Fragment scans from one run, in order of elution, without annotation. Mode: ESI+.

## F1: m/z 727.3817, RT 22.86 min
(669.3298 100),
(613.2669 89),
(184.0728 73),
(369.1820 40),
(557.2042 18),
(544.3694 11),
(543.3615 9),
(313.1187 8),
(219.1732 5),
(227.2003 5)

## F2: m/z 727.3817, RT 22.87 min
(708.4933 100),
(710.3998 41),
(623.6801 24),
(667.2589 23),
(633.4800 23),
(666.4631 23),
(630.3673 20),
(711.6432 18),
(709.5291 18),
(606.4776 17)

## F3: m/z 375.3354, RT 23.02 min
(319.1601 100),
(263.1273 28),
(221.0898 15),
(320.0455 10),
(312.7121 7),
(351.2188 6)

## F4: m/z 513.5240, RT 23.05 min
(257.2194 100),
(256.1981 61),
(258.1900 51),
(495.3769 3)

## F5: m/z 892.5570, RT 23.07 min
(184.0729 100),
(581.2410 50),
(256.2626 31),
(525.1794 28),
(709.4645 27),
(637.2956 21),
(257.2660 16),
(393.0847 15),
(636.2921 13),
(337.0210 10)

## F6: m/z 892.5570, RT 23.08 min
(833.5819 100),
(874.5430 74),
(849.3892 31),
(768.9410 16),
(751.5297 10),
(875.5211 9),
(832.8778 8),
(812.6437 8),
(653.2927 8),
(801.9484 8)

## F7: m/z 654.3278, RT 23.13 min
(200.8055 100),
(513.4645 98),
(636.5110 91),
(486.2025 64),
(610.7453 56),
(392.3616 47),
(574.6422 46),
(341.2160 40),
(448.4385 40),
(389.1560 37)

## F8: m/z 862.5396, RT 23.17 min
(677.5717 100),
(775.4816 67),
(844.6953 63),
(843.9587 63),
(718.3417 39),
(820.4801 29),
(721.0428 27),
(860.1456 22),
(754.5884 22),
(690.4156 21)

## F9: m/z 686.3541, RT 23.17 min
(184.0728 100),
(185.0766 15),
(341.3044 6),
(669.3925 6),
(402.1292 6),
(346.1051 6),
(194.0207 5),
(230.1171 5),
(342.3087 5),
(227.1999 5)

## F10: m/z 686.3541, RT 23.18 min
(669.4775 100),
(670.4028 69),
(184.0434 35),
(546.4167 21),
(589.5546 15),
(655.5278 10),
(644.5179 9),
(629.5797 9),
(678.5348 9),
(420.1703 7)

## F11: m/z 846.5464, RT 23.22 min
(828.5801 100),
(183.9990 20),
(810.6636 10),
(496.4776 9),
(749.5811 9),
(748.6660 9),
(478.2199 8),
(716.4207 8),
(803.6611 7),
(772.7090 7)

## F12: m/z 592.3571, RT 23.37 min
(439.3602 100),
(341.2986 21),
(494.3798 20),
(573.5267 15),
(574.5660 14),
(451.3535 13),
(476.3773 5),
(326.0347 5),
(184.1087 3),
(308.0915 3)

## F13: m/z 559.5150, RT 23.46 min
(541.4650 100),
(418.3216 61),
(550.5010 55),
(559.5094 53),
(461.3780 39),
(341.3433 18),
(498.4193 17),
(542.4666 14),
(501.3209 12),
(532.3303 10)

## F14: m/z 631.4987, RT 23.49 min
(631.5004 100),
(220.1302 20),
(264.1567 10),
(250.1408 9),
(206.1145 9),
(318.2400 7),
(334.2343 7),
(208.1302 5),
(389.2758 4),
(490.3540 4)

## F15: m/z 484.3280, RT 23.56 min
(343.3105 100),
(341.3037 29),
(342.3074 24),
(184.0728 11),
(312.3181 7),
(142.1610 2),
(119.0456 2),
(421.2938 2),
(244.2764 2),
(452.0379 2)

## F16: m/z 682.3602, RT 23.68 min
(581.2405 100),
(637.3029 99),
(525.1785 10),
(184.0728 6),
(541.3847 5),
(341.3044 4),
(339.2874 3),
(244.0735 2),
(159.0803 2),
(133.0642 2)

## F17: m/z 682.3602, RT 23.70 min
(664.4781 100),
(584.4728 81),
(541.3697 46),
(343.3989 45),
(416.3782 42),
(369.2642 30),
(613.5642 26),
(623.2063 23),
(632.3910 23),
(570.2595 23)

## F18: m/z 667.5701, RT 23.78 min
(649.4497 100),
(569.3735 70),
(327.3179 51),
(399.2376 44),
(526.4044 42),
(650.3291 40),
(579.1447 34),
(312.2791 32),
(631.4219 28),
(648.3735 24)

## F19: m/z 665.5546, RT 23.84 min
(647.5137 100),
(399.0048 83),
(627.4721 72),
(531.4388 69),
(623.4445 62),
(567.6284 54),
(335.2209 53),
(183.9712 49),
(362.1761 46),
(607.5236 40)

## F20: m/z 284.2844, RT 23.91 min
(267.1986 100),
(249.1670 52),
(266.1545 14),
(248.1961 8),
(247.2509 6),
(284.2830 6),
(214.1397 3),
(136.0476 3),
(185.1607 3),
(165.0848 3)

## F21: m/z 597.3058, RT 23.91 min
(342.3074 100),
(341.3033 40),
(455.1348 22),
(456.3373 9),
(343.3119 5),
(316.2190 4),
(341.8253 3),
(488.9781 3),
(230.2861 3),
(222.1391 3)

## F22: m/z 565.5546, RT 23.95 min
(283.2464 100),
(282.2865 58),
(284.2589 55),
(425.4183 7),
(266.3143 4),
(265.1831 3),
(248.2678 2),
(267.2804 2),
(548.4208 2),
(249.2365 1)

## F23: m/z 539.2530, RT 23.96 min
(483.2021 100),
(158.9931 38),
(231.0086 27),
(253.0272 18),
(174.9362 12),
(131.0439 4),
(287.1444 4),
(484.2072 2),
(144.0375 1),
(144.9908 1)

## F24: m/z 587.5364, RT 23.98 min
(204.0414 100),
(342.3074 54),
(320.0886 49),
(321.0914 33),
(205.0451 27),
(341.3033 23),
(396.3183 21),
(149.0702 14),
(148.0749 11),
(395.3114 9)

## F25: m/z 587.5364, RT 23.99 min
(447.2932 100),
(341.3102 55),
(545.3499 51),
(570.4550 42),
(569.4025 40),
(306.1080 15),
(489.3344 15),
(568.6685 12),
(529.3420 10),
(551.5188 10)

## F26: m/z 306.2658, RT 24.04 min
(306.2665 100),
(221.8376 1),
(122.9799 1),
(247.2307 1),
(247.1991 1),
(148.9818 1),
(111.9531 1),
(178.9267 1)

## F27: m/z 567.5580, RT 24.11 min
(426.3017 100),
(549.3647 96),
(433.6641 73),
(550.4730 52),
(283.2287 46),
(445.4819 45),
(226.9807 39),
(495.3916 37),
(320.1626 35),
(342.0045 32)

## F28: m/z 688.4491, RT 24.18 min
(183.9895 100),
(185.0677 12),
(671.4113 10),
(590.3829 7),
(627.3278 7),
(646.5191 5),
(404.1351 5),
(505.8415 5),
(503.3759 4),
(613.5232 4)

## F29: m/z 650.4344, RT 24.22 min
(524.4302 100),
(184.0324 70),
(552.3503 53),
(526.2296 39),
(632.5139 39),
(509.9439 36),
(496.5046 35),
(640.9680 30),
(553.5365 29),
(495.4835 27)

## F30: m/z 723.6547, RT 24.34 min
(184.0729 100),
(185.0761 18),
(301.2520 16),
(625.5167 12),
(681.3742 9),
(582.4200 9),
(148.9487 9),
(497.3619 7),
(372.8857 7),
(284.9998 7)

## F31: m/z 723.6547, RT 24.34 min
(582.8136 100),
(705.6942 97),
(706.5144 93),
(583.5115 83),
(665.3688 49),
(681.4982 41),
(626.7037 36),
(692.5824 29),
(458.3215 28),
(540.6431 24)

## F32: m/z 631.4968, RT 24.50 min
(631.5000 100),
(250.1408 58),
(220.1302 30),
(206.1145 28),
(318.2394 21),
(334.2346 19),
(208.1303 11),
(194.1146 9),
(320.2551 8),
(236.1251 5)

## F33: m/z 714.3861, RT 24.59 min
(613.2675 100),
(669.3298 64),
(369.1814 59),
(557.2051 45),
(313.1191 20),
(184.0728 15),
(283.1085 7),
(181.0254 6),
(245.0929 4),
(339.1707 3)

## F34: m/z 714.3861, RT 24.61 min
(696.5271 100),
(670.4863 46),
(669.5392 38),
(524.3083 34),
(664.4926 27),
(658.4263 21),
(656.5010 21),
(695.4196 18),
(529.4982 18),
(497.5250 17)

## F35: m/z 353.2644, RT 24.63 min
(335.2968 100),
(289.3396 35),
(165.1849 28),
(297.1872 28),
(241.2781 28),
(318.2770 25),
(182.1180 24),
(219.2644 24),
(284.2011 23),
(211.1979 22)

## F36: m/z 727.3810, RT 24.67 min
(183.9796 100),
(708.4889 14),
(709.4462 13),
(683.4958 8),
(628.5673 6),
(460.1529 6),
(543.3099 5),
(386.0588 5),
(442.1040 5),
(684.4908 5)

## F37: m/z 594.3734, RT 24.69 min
(482.2909 100),
(341.2633 70),
(576.3822 29),
(464.3561 26),
(340.0601 17),
(392.2550 14),
(453.3423 13),
(440.3710 12),
(575.5995 9),
(172.1474 9)

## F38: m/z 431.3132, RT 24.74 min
(413.2815 100),
(320.8663 94),
(318.9271 43),
(395.3138 15),
(208.9248 11),
(375.2374 9),
(321.9888 9),
(414.2827 8),
(343.1171 7),
(210.9812 6)

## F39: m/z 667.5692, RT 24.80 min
(649.6946 100),
(635.4958 51),
(386.1894 45),
(402.1353 43),
(327.1962 33),
(625.5054 31),
(607.1765 30),
(292.2289 29),
(471.2693 27),
(609.3937 27)

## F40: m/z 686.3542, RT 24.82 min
(184.0728 100),
(545.4163 16),
(361.0239 11),
(359.0267 11),
(149.0446 9),
(357.0652 9),
(668.3856 8),
(221.0852 8),
(355.0669 7),
(341.3047 7)

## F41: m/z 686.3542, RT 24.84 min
(668.4149 100),
(496.4000 75),
(588.6480 72),
(658.4069 42),
(419.3519 41),
(654.6442 39),
(430.1456 37),
(372.2428 35),
(536.4636 34),
(640.6989 29)

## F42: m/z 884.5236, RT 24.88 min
(866.5354 100),
(797.4895 91),
(825.4841 37),
(699.5831 33),
(848.6598 21),
(717.5554 16),
(743.6578 12),
(852.6060 8),
(841.5024 7),
(681.4989 7)

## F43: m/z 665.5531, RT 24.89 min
(184.0728 100),
(185.0767 15),
(294.2417 11),
(462.3840 7),
(277.2160 6),
(194.1147 4),
(524.4004 4),
(280.2597 3),
(109.1003 3),
(287.7526 2)

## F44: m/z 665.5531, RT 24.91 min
(647.4986 100),
(526.3283 81),
(402.2679 80),
(623.4184 66),
(325.2798 65),
(624.3092 60),
(583.6801 57),
(525.4900 55),
(610.3101 54),
(398.2368 47)

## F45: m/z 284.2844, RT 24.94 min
(267.2070 100),
(249.2128 49),
(266.2312 26),
(248.2077 11),
(247.1971 7),
(185.1105 4),
(137.1388 3),
(150.0636 2),
(214.2516 2),
(186.2196 2)

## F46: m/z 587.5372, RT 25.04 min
(489.4617 100),
(392.3650 93),
(545.4321 86),
(531.2697 78),
(569.5809 57),
(570.4470 43),
(447.2730 25),
(532.3010 18),
(490.1178 14),
(517.6932 14)

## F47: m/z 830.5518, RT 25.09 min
(812.5325 100),
(794.5383 64),
(183.9666 40),
(672.4093 18),
(644.4397 5),
(673.6022 5),
(629.5154 4),
(496.3693 4),
(689.6597 3),
(813.5208 3)

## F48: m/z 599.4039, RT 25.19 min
(220.1769 100),
(219.1736 86),
(221.1803 35),
(344.1972 4),
(556.2988 2),
(164.1157 2),
(208.0548 2),
(313.2755 2),
(369.9547 2),
(206.8466 2)

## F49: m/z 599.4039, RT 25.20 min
(543.2164 100),
(313.2379 63),
(341.2411 61),
(581.4810 47),
(344.1056 36),
(499.1669 22),
(343.2243 21),
(331.0930 14),
(511.4053 13),
(493.3106 13)

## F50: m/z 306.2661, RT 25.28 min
(306.2623 100),
(213.1688 4),
(170.1747 3),
(150.1928 3)

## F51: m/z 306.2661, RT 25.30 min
(289.2896 100),
(75.0961 82),
(207.8026 58),
(261.1059 42),
(288.3125 15)

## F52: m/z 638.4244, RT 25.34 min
(582.2524 100),
(581.2162 15),
(526.0681 4),
(583.1940 3),
(354.2040 3),
(298.0323 2),
(373.1801 2),
(621.4995 2),
(372.1306 2),
(541.5597 1)

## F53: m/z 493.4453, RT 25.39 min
(421.3150 100),
(475.3944 47),
(283.0753 34),
(357.9532 29),
(403.2733 18),
(347.2958 16),
(289.1255 16),
(271.8181 15),
(375.3171 15),
(399.4882 14)

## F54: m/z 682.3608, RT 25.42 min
(581.2391 100),
(244.0727 46),
(637.2991 37),
(341.3036 19),
(525.1766 17),
(244.1321 13),
(226.1211 9),
(439.3421 9),
(353.1862 7),
(398.1322 6)

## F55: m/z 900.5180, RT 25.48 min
(184.0730 100),
(341.3041 36),
(185.0769 8),
(155.0099 6),
(717.4584 4),
(342.3089 3),
(395.3116 3),
(882.4800 3),
(640.5012 3),
(410.3285 3)

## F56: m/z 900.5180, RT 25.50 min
(882.5729 100),
(715.6199 23),
(640.5652 21),
(864.5928 17),
(841.5132 16),
(813.6174 11),
(697.5634 8),
(881.5992 8),
(341.3149 7),
(868.6885 6)

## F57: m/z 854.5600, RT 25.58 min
(836.5391 100),
(795.5360 25),
(818.5460 20),
(713.4819 13),
(740.4982 13),
(183.9482 10),
(756.5571 9),
(811.4873 8),
(695.4983 4),
(837.5104 3)

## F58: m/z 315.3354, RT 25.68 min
(297.3080 100),
(241.1922 65),
(269.2742 61),
(187.1012 60),
(243.1959 51),
(259.1943 37),
(198.1675 32),
(163.0016 30),
(173.1640 27),
(298.3089 27)

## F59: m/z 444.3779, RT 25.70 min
(399.2137 100),
(427.2541 43),
(428.9254 35),
(381.2364 33),
(426.3248 19),
(311.2182 14),
(347.1964 9),
(306.3815 6),
(183.9727 6),
(246.9460 6)

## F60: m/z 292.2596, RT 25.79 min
(275.1932 100),
(274.2279 80),
(257.1502 51),
(222.1412 19),
(180.0604 13),
(247.0712 12),
(209.9249 9),
(170.0721 9),
(194.1866 7),
(206.2092 6)

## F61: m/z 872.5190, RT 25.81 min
(854.5811 100),
(836.5325 24),
(731.5765 22),
(785.5586 19),
(341.3206 16),
(829.6138 15),
(713.6206 8),
(184.0912 7),
(434.2827 7),
(796.6254 6)

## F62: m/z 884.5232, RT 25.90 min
(866.4945 100),
(797.4320 92),
(699.4818 39),
(884.5226 35),
(825.4739 32),
(848.5513 17),
(743.5016 14),
(717.5087 14),
(852.5258 12),
(841.5767 11)

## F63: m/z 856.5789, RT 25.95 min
(838.6298 100),
(856.5859 61),
(820.6515 33),
(183.9646 16),
(797.5522 9),
(715.5873 8),
(698.4934 7),
(769.5389 6),
(813.5685 4),
(839.6289 3)

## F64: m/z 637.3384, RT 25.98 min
(353.1870 100),
(581.2804 94),
(637.3416 87),
(525.2187 27),
(165.0308 16),
(297.1245 13),
(241.0618 8),
(581.1950 4),
(229.0982 2),
(393.0854 2)

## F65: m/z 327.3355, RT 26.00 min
(98.9840 100),
(192.8550 44),
(307.1212 38),
(146.1642 33),
(209.9636 33),
(247.1717 31)

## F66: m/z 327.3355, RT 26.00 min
(250.9387 100),
(281.2443 41),
(309.2113 37),
(310.2376 10),
(267.2155 9),
(255.1291 8),
(149.0946 7),
(211.0819 6),
(175.0387 5),
(291.2377 4)

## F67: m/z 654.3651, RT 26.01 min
(636.5817 100),
(398.3209 98),
(388.2861 93),
(611.3577 92),
(622.6686 66),
(556.7682 55),
(644.9578 51),
(341.2784 48),
(438.3606 43),
(386.2069 42)

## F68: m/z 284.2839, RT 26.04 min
(267.2171 100),
(266.2317 72),
(249.2159 53),
(248.2307 46),
(284.2845 15),
(247.2592 8),
(213.2037 5),
(185.1174 4),
(157.1400 4),
(228.1507 3)

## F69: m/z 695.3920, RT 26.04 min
(637.3401 100),
(581.2771 37),
(353.1863 18),
(184.0727 18),
(596.4316 6),
(292.2256 5),
(168.0415 4),
(597.4328 4),
(284.1648 4),
(525.2146 4)

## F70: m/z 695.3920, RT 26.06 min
(638.0577 100),
(677.6487 36),
(653.4238 33),
(678.5327 31),
(428.4266 30),
(598.5526 20),
(687.1652 15),
(438.1590 15),
(510.5116 14),
(294.2346 13)

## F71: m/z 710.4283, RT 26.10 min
(505.3189 100),
(612.3828 96),
(650.4949 75),
(673.6084 74),
(652.5043 73),
(667.2407 69),
(341.2455 63),
(613.6592 62),
(692.9333 56),
(681.8323 53)

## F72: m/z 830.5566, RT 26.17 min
(812.5437 100),
(794.5912 24),
(183.9998 16),
(689.5868 7),
(771.5166 5),
(496.2411 4),
(743.4956 3),
(787.5461 3),
(813.5205 3),
(786.7369 3)

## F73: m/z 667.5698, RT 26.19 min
(625.2582 100),
(650.4234 49),
(649.5674 22),
(611.3179 17),
(570.5153 14),
(605.2384 12),
(402.0777 11),
(475.3867 10),
(527.3746 10),
(327.1582 9)

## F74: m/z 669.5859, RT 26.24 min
(652.6370 100),
(613.2684 72),
(572.4872 55),
(627.5745 50),
(341.3008 36),
(527.4303 29),
(404.1568 28),
(651.6871 28),
(614.4838 27),
(407.1804 20)

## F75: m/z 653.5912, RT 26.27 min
(635.4188 100),
(555.5740 42),
(386.2219 35),
(592.2335 32),
(331.2068 22),
(598.3605 19),
(339.4215 17),
(513.3016 16),
(388.0952 16),
(397.2670 14)

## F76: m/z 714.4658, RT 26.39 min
(184.0536 100),
(696.7599 62),
(573.4562 49),
(373.2599 29),
(517.3204 27),
(655.5707 23),
(559.6583 21),
(373.9798 19),
(682.3306 19),
(652.5176 18)

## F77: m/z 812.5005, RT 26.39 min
(184.0728 100),
(207.9975 44),
(313.2728 11),
(629.4763 10),
(120.9658 8),
(605.5484 8),
(671.4873 7),
(266.2833 7),
(341.3033 4),
(653.4769 4)

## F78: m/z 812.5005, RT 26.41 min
(794.4998 100),
(753.4706 50),
(725.4751 40),
(714.5620 25),
(769.6022 25),
(671.5844 19),
(689.6912 14),
(184.0857 9),
(208.0273 9),
(780.5031 6)

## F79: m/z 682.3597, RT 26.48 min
(637.3467 100),
(353.1866 37),
(581.2850 28),
(133.0854 8),
(581.2094 6),
(297.1246 4),
(165.0306 3),
(525.1656 3),
(241.0618 2),
(525.2284 2)

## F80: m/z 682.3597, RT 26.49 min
(664.4727 100),
(341.3717 60),
(678.0856 41),
(272.2162 35),
(673.6964 33),
(637.4191 32),
(581.5320 30),
(627.6123 29),
(493.5599 29),
(584.4682 28)

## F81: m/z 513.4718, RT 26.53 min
(513.4737 100),
(495.4081 62),
(471.4295 19),
(503.9674 12),
(484.2739 12),
(496.1587 11),
(379.8051 10),
(443.2905 10),
(481.3221 8),
(353.1935 8)

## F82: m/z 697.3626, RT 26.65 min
(637.3522 100),
(599.6294 25),
(638.3585 19),
(679.4903 18),
(654.4392 11),
(598.9896 7),
(556.3940 7),
(639.4620 7),
(323.3230 5),
(680.3831 5)

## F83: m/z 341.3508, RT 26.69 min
(323.2432 100),
(324.9821 47),
(324.2062 40),
(269.1789 32),
(299.2419 31),
(281.3176 27),
(219.9560 26),
(95.1087 26),
(181.1393 26),
(277.2249 25)

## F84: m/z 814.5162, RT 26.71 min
(727.3829 100),
(629.4434 16),
(796.5168 12),
(755.4801 8),
(647.4142 7),
(797.3624 7),
(673.5748 6),
(222.9985 4),
(341.3644 3),
(771.5964 2)

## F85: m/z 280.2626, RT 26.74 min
(280.2665 100),
(263.2444 50),
(245.2582 33),
(196.0986 4),
(170.1450 4),
(127.9902 3),
(175.1059 2)

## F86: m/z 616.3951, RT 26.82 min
(392.2733 100),
(598.3463 7),
(225.0565 6),
(475.3860 2),
(393.2531 1)

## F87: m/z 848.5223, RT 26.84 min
(830.5990 100),
(663.5670 40),
(707.6038 39),
(805.5602 30),
(571.4152 27),
(750.5920 23),
(533.4401 21),
(761.4785 13),
(812.6514 12),
(656.4569 11)

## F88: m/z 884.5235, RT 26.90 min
(866.5665 100),
(797.4800 90),
(699.5181 55),
(848.5573 24),
(825.5132 23),
(717.5752 13),
(867.5433 8),
(852.6642 8),
(624.5401 8),
(841.6780 7)

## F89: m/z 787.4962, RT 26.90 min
(221.0832 100),
(222.0867 41),
(726.3686 40),
(342.3073 33),
(184.0728 29),
(341.3034 28),
(110.0595 25),
(646.4037 23),
(204.0568 20),
(205.0603 13)

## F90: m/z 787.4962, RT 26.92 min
(769.4679 100),
(549.3914 55),
(548.3829 27),
(744.4482 13),
(521.1380 11),
(770.5273 11),
(646.5673 8),
(367.1178 7),
(221.0585 7),
(239.0621 6)

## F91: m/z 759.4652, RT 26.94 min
(524.2101 100),
(630.2122 76),
(468.1765 36),
(741.5714 33),
(219.0946 20),
(686.4470 18),
(574.2759 16),
(217.1239 12),
(742.4508 10),
(605.6587 9)

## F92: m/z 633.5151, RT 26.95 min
(220.1301 100),
(194.1145 85),
(633.5166 30),
(318.2396 17),
(336.2501 13),
(320.2552 12),
(95.0853 3),
(224.1248 2),
(109.1006 2),
(208.1286 2)

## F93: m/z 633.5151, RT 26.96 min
(293.2836 100),
(536.4618 33),
(349.3766 19),
(615.4068 19),
(590.3514 15),
(295.3046 14),
(576.5166 11),
(303.0696 11),
(265.2580 11),
(369.3614 10)

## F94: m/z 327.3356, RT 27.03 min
(250.9562 100),
(309.2916 51),
(281.2668 48),
(253.1964 25),
(271.2421 23),
(255.1835 14),
(292.2164 11),
(267.1760 9),
(95.1335 8),
(310.2242 8)

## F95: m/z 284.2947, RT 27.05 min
(266.2620 100),
(267.2315 58),
(248.2373 57),
(249.1993 30),
(247.2657 4),
(265.3344 4),
(150.1134 3),
(136.1157 3),
(199.1748 3),
(227.2637 3)

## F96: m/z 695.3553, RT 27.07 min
(676.6091 100),
(669.3549 49),
(623.7729 49),
(472.3069 48),
(597.5759 40),
(426.1890 40),
(277.1193 38),
(439.4187 35),
(651.5450 34),
(289.0789 34)

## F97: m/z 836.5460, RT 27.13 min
(184.0729 100),
(653.4739 25),
(695.4839 15),
(341.3041 11),
(651.5332 10),
(777.4659 6),
(793.4550 4),
(677.4743 4),
(651.3934 4),
(339.2899 3)

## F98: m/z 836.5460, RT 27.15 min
(818.5167 100),
(651.5319 84),
(777.5099 83),
(695.5378 55),
(793.4893 31),
(749.5186 30),
(800.6047 23),
(713.4878 17),
(738.6274 14),
(183.9636 9)

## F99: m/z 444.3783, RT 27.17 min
(444.3744 100),
(426.3073 51),
(427.4074 29),
(399.3653 21),
(384.4398 19),
(362.2691 11),
(290.3579 11),
(388.3487 11),
(341.1313 9),
(222.1222 8)

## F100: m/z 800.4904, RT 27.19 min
(184.0729 100),
(221.0833 64),
(739.3839 33),
(341.3039 25),
(562.3495 24),
(659.4122 22),
(395.3141 21),
(124.0756 20),
(204.0571 14),
(782.4216 9)

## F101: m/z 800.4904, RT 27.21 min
(782.4512 100),
(800.4919 74),
(562.3290 51),
(757.4794 12),
(741.5027 9),
(783.4927 9),
(239.0334 8),
(641.5355 6),
(221.0944 6),
(713.6084 5)

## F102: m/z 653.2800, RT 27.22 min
(597.2194 100),
(653.2813 76),
(541.1569 37),
(329.0967 10),
(409.0630 6),
(385.1592 4),
(99.0262 2),
(485.0937 2)

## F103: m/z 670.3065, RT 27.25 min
(611.5066 100),
(653.4578 69),
(652.6177 59),
(627.4839 53),
(529.3495 48),
(612.6149 46),
(332.2393 34),
(610.3964 32),
(354.3990 32),
(298.2793 28)

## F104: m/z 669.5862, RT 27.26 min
(626.4543 100),
(298.2173 53),
(609.4328 40),
(571.4622 35),
(546.3521 32),
(611.0266 31),
(528.4595 28),
(436.9418 24),
(611.6413 23),
(613.3372 22)

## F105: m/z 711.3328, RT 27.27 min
(692.2999 100),
(571.4950 98),
(612.5157 75),
(429.2219 74),
(473.3924 66),
(458.3978 58),
(185.1846 53),
(569.9191 52),
(264.2220 48),
(527.4968 44)

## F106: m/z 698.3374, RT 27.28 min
(598.2219 100),
(654.2841 80),
(542.1592 30),
(597.2176 18),
(541.1575 10),
(638.3795 8),
(558.4167 5),
(329.0966 5),
(653.2766 4),
(409.0622 4)

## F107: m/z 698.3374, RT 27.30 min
(681.9750 100),
(657.5325 93),
(600.5132 79),
(558.5167 70),
(683.2096 51),
(601.7278 41),
(655.3763 39),
(614.3718 37),
(654.5308 30),
(559.5676 27)

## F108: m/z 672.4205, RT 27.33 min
(531.4901 100),
(532.4643 60),
(654.3655 39),
(613.3609 23),
(529.5487 19),
(533.4745 19),
(655.4044 19),
(603.4271 16),
(616.3773 15),
(593.7039 14)

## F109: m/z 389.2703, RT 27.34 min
(372.2321 100),
(306.1918 53),
(206.0540 34),
(170.1321 16),
(371.3487 10),
(250.2640 6),
(333.0463 5),
(279.2107 3),
(133.1082 3),
(353.2293 3)

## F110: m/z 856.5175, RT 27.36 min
(838.5767 100),
(715.5305 20),
(820.5597 17),
(813.5529 15),
(769.5381 9),
(184.0248 8),
(797.5682 6),
(679.5901 5),
(697.5186 5),
(716.5433 5)

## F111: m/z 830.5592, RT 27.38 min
(812.5538 100),
(689.5024 13),
(183.9875 12),
(794.5417 12),
(690.5559 10),
(496.3859 9),
(671.7589 4),
(743.5360 4),
(620.4784 2),
(787.5514 2)

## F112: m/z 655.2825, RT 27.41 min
(599.2204 100),
(655.2837 86),
(543.1566 29),
(598.2217 13),
(542.1599 8),
(331.0928 4),
(411.0606 4),
(330.0998 3),
(329.0955 2),
(410.0655 2)

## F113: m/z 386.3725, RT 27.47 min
(368.2907 100),
(330.3130 95),
(274.3339 65),
(297.1855 51),
(237.2274 44),
(187.2109 41),
(175.1530 39),
(238.2155 28),
(314.3769 24),
(235.9258 18)

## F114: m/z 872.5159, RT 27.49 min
(854.5616 100),
(785.4646 33),
(731.5314 31),
(836.6016 16),
(760.6005 13),
(184.0777 12),
(637.4788 9),
(599.3818 7),
(770.4757 7),
(713.5433 7)

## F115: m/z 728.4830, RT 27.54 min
(183.9364 100),
(710.5344 41),
(685.6603 29),
(711.5253 29),
(605.4034 28),
(420.3698 27),
(709.6537 26),
(630.5543 25),
(692.5334 22),
(629.5504 20)

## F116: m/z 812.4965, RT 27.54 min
(184.0729 100),
(207.9975 34),
(629.4733 22),
(266.2836 12),
(313.2731 9),
(671.4868 8),
(605.5487 7),
(364.2603 7),
(120.9657 6),
(339.2881 6)

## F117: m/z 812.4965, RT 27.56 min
(794.5576 100),
(753.4757 58),
(671.4910 40),
(776.5720 19),
(725.4926 17),
(714.5834 12),
(769.4845 11),
(653.5049 10),
(605.7142 9),
(183.9891 8)

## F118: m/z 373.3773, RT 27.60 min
(357.1363 100),
(187.0958 17),
(111.0434 8),
(341.1830 6),
(340.1771 5),
(106.8524 4),
(199.0605 4),
(223.0495 4),
(349.0281 3),
(357.9981 3)

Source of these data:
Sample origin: Mus musculus
Mass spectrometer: LTQ Orbitrap Velos
Study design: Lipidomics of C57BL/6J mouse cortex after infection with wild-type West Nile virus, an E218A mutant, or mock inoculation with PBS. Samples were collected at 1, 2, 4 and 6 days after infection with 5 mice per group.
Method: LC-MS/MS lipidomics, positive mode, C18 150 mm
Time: 6 days
Extract: MPLEx chloroform/methanol, lipid phase
Strain: C57BL/6J
Material: brain cortex
Treatment: West Nile virus E218A mutant
Dataset: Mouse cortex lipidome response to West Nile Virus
